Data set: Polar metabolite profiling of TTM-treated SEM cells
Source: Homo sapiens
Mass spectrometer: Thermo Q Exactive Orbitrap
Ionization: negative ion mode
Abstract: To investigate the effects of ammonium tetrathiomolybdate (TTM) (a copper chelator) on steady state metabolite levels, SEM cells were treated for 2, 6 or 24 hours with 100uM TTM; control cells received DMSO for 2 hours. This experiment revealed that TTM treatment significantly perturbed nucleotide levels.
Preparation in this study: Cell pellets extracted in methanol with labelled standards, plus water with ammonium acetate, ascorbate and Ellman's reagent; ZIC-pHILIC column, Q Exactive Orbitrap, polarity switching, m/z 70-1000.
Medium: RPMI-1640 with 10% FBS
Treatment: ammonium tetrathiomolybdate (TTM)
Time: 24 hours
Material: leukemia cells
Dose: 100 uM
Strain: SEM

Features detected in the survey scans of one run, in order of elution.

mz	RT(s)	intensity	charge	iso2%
316.039	395	7.0e5	-	-
288.043	395	6.1e5	-	-
395.172	395	5.6e5	-	-
302.059	395	5.5e5	-	-
246.023	395	4.2e5	-	-
378.987	395	3.7e5	-	-
537.008	396	1.1e6	-	-
175.061	396	4.9e5	-	-
224.056	396	4.3e5	-	-
270.042	396	4.2e5	-	-
425.988	396	3.5e5	-	-
403.088	397	7.0e5	-	-
176.056	397	5.1e5	-	-
83.014	397	3.8e5	-	-
435.058	398	3.1e6	1	-
165.996	398	1.9e6	-	-
273.061	398	1.7e6	-	-
351.073	398	1.3e6	-	-
507.079	398	8.7e5	-	-
364.056	398	8.7e5	-	-
168.030	398	8.4e5	-	-
327.057	398	7.6e5	-	-
129.092	398	6.3e5	-	-
185.045	398	5.9e5	-	-
315.072	398	5.4e5	-	-
141.030	398	5.4e5	-	-
255.062	398	5.1e5	-	-
373.058	398	5.1e5	-	-
219.014	398	4.8e5	-	-
322.996	398	4.8e5	-	-
373.078	398	4.1e5	-	-
319.003	398	3.8e5	-	-
364.960	398	3.8e5	-	-
348.073	398	3.6e5	-	-
284.077	398	3.6e5	-	-
315.035	398	3.4e5	-	-
353.098	398	2.9e5	-	-
517.012	398	2.8e5	-	-
154.981	398	2.6e5	-	-
365.052	399	3.0e6	1	21
120.999	399	2.2e6	-	-
313.056	399	1.3e6	-	-
364.967	399	1.0e6	-	-
364.971	399	9.6e5	-	-
434.062	399	8.5e5	-	-
183.029	399	6.5e5	-	-
439.035	399	6.4e5	-	-
464.072	399	6.0e5	-	-
378.970	399	4.5e5	-	-
390.073	399	4.4e5	-	-
730.989	399	4.0e5	-	-
306.063	399	3.9e5	-	-
257.066	399	3.4e5	-	-
199.072	399	3.1e5	-	-
334.057	399	2.4e5	-	-
155.009	400	1.6e6	-	-
290.056	400	1.3e6	-	-
303.071	400	1.3e6	-	-
217.052	400	1.0e6	-	-
232.046	400	8.2e5	-	-
206.066	400	7.1e5	-	-
405.067	400	5.5e5	-	-
276.072	400	4.9e5	-	-
260.046	400	4.7e5	-	-
158.046	400	4.3e5	-	-
378.072	400	4.2e5	-	-
131.009	400	4.2e5	-	-
538.011	400	3.8e5	-	-
350.077	400	3.8e5	-	-
118.004	400	3.7e5	-	-
166.051	400	3.4e5	-	-
169.050	400	3.3e5	-	-
192.023	400	3.3e5	-	-
91.249	400	2.8e5	-	-
147.030	402	3.1e6	-	-
321.063	402	3.1e6	1	-
219.050	402	2.6e6	-	-
146.046	402	2.5e6	-	-
230.010	402	2.3e6	1	-
465.068	402	2.3e6	-	-
139.999	402	2.2e6	-	-
101.024	402	2.1e6	-	-
247.062	402	2.1e6	-	-
261.042	402	2.0e6	-	-
205.035	402	2.0e6	-	-
215.056	402	1.9e6	-	-
379.068	402	1.8e6	1	-
108.045	402	1.8e6	-	-
391.069	402	1.7e6	-	-
259.045	402	1.3e6	-	-
241.020	402	1.3e6	-	-
106.041	402	1.2e6	-	-
395.062	402	1.1e6	-	-
127.003	402	1.1e6	-	-
245.030	402	1.1e6	-	-
150.002	402	8.7e5	-	-
479.084	402	8.5e5	-	-
234.061	402	8.5e5	-	-
305.068	402	7.9e5	-	-
320.066	402	7.9e5	-	-
403.068	402	7.6e5	-	-
316.067	402	6.9e5	-	-
379.978	402	6.7e5	-	-
393.084	402	6.7e5	-	-
197.030	402	6.6e5	-	-
381.084	402	6.4e5	-	-
292.010	402	6.3e5	-	-
389.011	402	5.9e5	-	-
245.066	402	5.8e5	-	-
451.090	402	5.5e5	-	-
363.074	402	5.4e5	-	-
243.050	402	5.0e5	-	-
288.072	402	4.7e5	-	-
285.025	402	4.5e5	-	-
386.973	402	4.5e5	-	-
405.084	402	4.2e5	-	-
109.040	402	4.2e5	-	-
375.074	402	4.2e5	-	-
268.046	402	4.0e5	-	-
333.063	402	3.8e5	-	-
218.066	402	3.8e5	-	-
394.067	402	3.6e5	-	-
124.988	402	3.5e5	-	-
285.061	402	3.5e5	-	-
170.046	402	3.3e5	-	-
277.073	402	3.2e5	-	-
420.082	402	2.8e5	-	-
341.050	402	2.7e5	-	-
435.076	402	2.6e5	-	-
241.082	402	2.6e5	-	-
162.040	403	3.3e6	-	-
187.024	403	3.1e6	1	-
329.051	403	1.6e6	-	-
291.035	403	1.5e6	-	-
249.061	403	1.4e6	-	-
409.079	403	1.3e6	-	-
228.051	403	1.2e6	-	-
421.079	403	1.1e6	-	-
463.089	403	9.0e5	-	-
187.041	403	8.5e5	-	-
167.004	403	8.0e5	-	-
214.035	403	7.6e5	-	-
183.041	403	7.4e5	-	-
333.046	403	7.4e5	-	-
433.079	403	7.0e5	-	-
782.947	403	6.5e5	-	-
203.056	403	6.3e5	-	-
242.066	403	6.2e5	-	-
139.003	403	5.6e5	-	-
73.029	403	5.4e5	-	-
389.053	403	5.2e5	-	-
114.019	403	4.7e5	-	-
256.046	403	4.4e5	-	-
330.083	403	4.2e5	-	-
136.040	403	4.1e5	-	-
286.056	403	4.1e5	-	-
262.056	403	4.1e5	-	-
347.078	403	4.0e5	-	-
151.040	403	3.9e5	-	-
244.046	403	3.8e5	-	-
122.007	403	3.7e5	-	-
210.040	403	3.6e5	-	-
408.082	403	3.4e5	-	-
109.029	403	3.2e5	-	-
111.045	403	3.2e5	-	-
298.056	403	3.1e5	-	-
423.094	403	3.0e5	-	-
421.099	403	3.0e5	-	-
478.087	403	2.7e5	-	-
102.019	404	6.0e5	-	-
266.059	404	5.0e5	-	-
218.038	404	4.8e5	-	-
357.046	404	4.2e5	-	-
127.040	404	4.1e5	-	-
270.061	404	3.8e5	-	-
365.072	404	3.7e5	-	-
153.030	404	3.1e5	-	-
200.997	404	2.9e5	-	-
290.068	404	2.8e5	-	-
169.025	404	2.8e5	-	-
275.979	405	2.2e6	-	-
289.037	405	1.2e6	-	-
202.040	405	8.0e5	-	-
115.040	405	7.3e5	-	-
418.067	405	5.6e5	-	-
466.072	405	3.7e5	-	-
211.024	405	3.7e5	-	-
320.079	405	3.3e5	-	-
251.077	405	2.7e5	-	-
277.037	406	2.9e6	-	-
273.976	406	2.6e6	-	-
303.974	406	2.4e6	-	-
556.981	406	2.2e6	1	-
419.063	406	2.0e6	-	-
261.980	406	1.7e6	-	-
156.030	406	1.5e6	-	-
321.985	406	1.4e6	-	-
233.981	406	1.3e6	-	-
231.989	406	1.2e6	-	-
377.072	406	1.1e6	-	-
